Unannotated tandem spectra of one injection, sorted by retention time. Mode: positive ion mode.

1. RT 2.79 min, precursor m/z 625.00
<pre>
130.0867;23%
136.0726;18%
188.0923;16%
207.1026;13%
237.0594;16%
261.1310;100%
262.1355;13%
275.1104;23%
289.0901;14%
608.2294;17%
</pre>

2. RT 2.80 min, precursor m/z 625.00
<pre>
120.0808;12%
130.0862;27%
136.0743;12%
138.0551;13%
170.0816;11%
188.0927;21%
261.1314;100%
262.1350;13%
275.1106;27%
608.2302;25%
</pre>

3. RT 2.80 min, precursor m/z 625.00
<pre>
120.0812;11%
130.0864;25%
136.0724;16%
138.0552;12%
170.0819;11%
188.0927;21%
261.1313;100%
262.1357;14%
275.1105;34%
608.2294;25%
</pre>

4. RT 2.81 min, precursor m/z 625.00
<pre>
120.0801;9%
130.0865;25%
136.0693;20%
137.0835;9%
170.0818;9%
188.0928;16%
261.1311;100%
262.1356;13%
275.1104;43%
608.2297;18%
</pre>

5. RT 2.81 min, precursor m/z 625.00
<pre>
130.0866;21%
136.0627;13%
136.0724;12%
162.0420;13%
188.0928;10%
261.1313;100%
262.1363;14%
275.1108;44%
281.0998;11%
608.2289;11%
</pre>

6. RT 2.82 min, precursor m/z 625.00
<pre>
130.0863;18%
136.0656;28%
137.0843;9%
162.0418;18%
207.1025;8%
261.1310;100%
262.1351;13%
275.1102;33%
277.1290;10%
281.0996;14%
</pre>

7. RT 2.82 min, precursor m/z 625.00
<pre>
96.0811;9%
130.0867;16%
136.0659;27%
137.0840;9%
162.0421;18%
261.1310;100%
262.1360;13%
275.1107;22%
277.1294;10%
281.0999;13%
</pre>

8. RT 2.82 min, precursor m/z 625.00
<pre>
96.0814;9%
130.0870;14%
136.0674;20%
137.0840;9%
162.0412;9%
261.1314;100%
262.1357;13%
275.1108;10%
277.1280;10%
281.0996;9%
</pre>

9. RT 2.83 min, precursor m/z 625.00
<pre>
91.0547;6%
96.0810;8%
130.0867;12%
136.0704;14%
137.0842;7%
157.0868;7%
261.1313;100%
262.1352;13%
277.1298;9%
284.1159;6%
</pre>

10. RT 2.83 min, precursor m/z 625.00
<pre>
91.0547;5%
96.0809;6%
130.0863;9%
136.0744;8%
137.0843;8%
261.1312;100%
262.1352;12%
277.1293;11%
284.1147;7%
319.1509;6%
</pre>

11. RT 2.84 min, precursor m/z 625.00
<pre>
130.0872;8%
136.0753;7%
137.0841;8%
151.0756;4%
259.1184;5%
261.1315;100%
262.1351;12%
277.1286;15%
284.1148;9%
319.1519;8%
</pre>

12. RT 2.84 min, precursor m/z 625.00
<pre>
130.0871;8%
136.0754;7%
137.0842;9%
151.0753;4%
259.1193;6%
261.1315;100%
262.1351;13%
277.1290;17%
284.1148;11%
319.1517;9%
</pre>

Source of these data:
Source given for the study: cover crops
Study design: Root exudates of 19 cover crop species grown hydroponically were profiled by LC-MS/MS in DIA mode. The design compares exudate chemistry across crop species, with three replicates per species plus QC, prep and water blanks.
Preparation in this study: Root exudates from hydroponic cultures; Acquity UPLC (T3 column) with Xevo G2-XS Q-TOF, positive mode, DIA acquisition.
Method: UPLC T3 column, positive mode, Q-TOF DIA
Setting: hydroponic
Material: root exudate
Study: CoverCrop RootExudates LCMS/MS DIA
